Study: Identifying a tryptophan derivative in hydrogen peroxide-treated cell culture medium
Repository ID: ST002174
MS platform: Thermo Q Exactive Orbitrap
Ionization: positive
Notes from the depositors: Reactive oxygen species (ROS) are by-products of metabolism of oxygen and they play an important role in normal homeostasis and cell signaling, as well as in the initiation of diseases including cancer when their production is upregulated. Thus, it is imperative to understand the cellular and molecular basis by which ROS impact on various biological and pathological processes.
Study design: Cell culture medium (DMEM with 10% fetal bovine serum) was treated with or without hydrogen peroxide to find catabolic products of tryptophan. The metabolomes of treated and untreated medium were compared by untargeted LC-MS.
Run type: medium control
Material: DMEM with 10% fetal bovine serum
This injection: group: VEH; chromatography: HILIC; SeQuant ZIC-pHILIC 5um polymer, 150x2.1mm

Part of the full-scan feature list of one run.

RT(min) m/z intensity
24.66 720.773 4.3e5
24.66 780.800 4.3e5
24.66 717.329 4.0e5
24.66 581.836 4.0e5
24.66 760.791 3.9e5
24.69 358.917 4.4e6
24.69 208.938 4.1e6
24.69 274.935 3.0e6
24.69 106.972 2.9e6
24.69 128.927 2.8e6
24.69 442.899 2.5e6
24.69 758.819 1.4e6
24.69 676.810 1.3e6
24.69 738.810 1.2e6
24.69 105.043 1.2e6
24.69 862.810 1.2e6
24.69 822.792 9.0e5
24.69 685.828 8.9e5
24.69 789.819 8.0e5
24.69 915.792 6.3e5
24.69 354.894 5.7e5
24.69 612.837 4.9e5
24.69 168.905 4.8e5
24.69 465.885 4.6e5
24.69 937.774 4.4e5
24.69 234.850 4.2e5
24.69 957.783 3.8e5
24.72 212.935 5.2e6
24.72 128.873 9.6e5
24.76 128.981 2.0e6
24.76 234.852 5.2e5
24.76 168.906 4.4e5
24.82 128.980 2.1e6
24.82 128.928 5.0e5
24.85 128.979 1.7e6
24.95 128.927 8.7e5
25.44 144.927 1.4e6
25.63 78.956 1.4e6
25.72 160.901 4.9e6
25.72 138.919 8.0e5
25.72 216.867 5.8e5
25.75 176.875 2.2e7
25.75 94.930 1.8e7
25.75 96.928 2.8e6
25.75 250.050 2.2e6
25.75 276.831 1.3e6
25.75 232.841 9.5e5
25.75 314.786 8.0e5
25.75 376.787 6.5e5
25.75 338.831 4.6e5
25.75 298.813 4.2e5
26.28 144.927 7.2e5
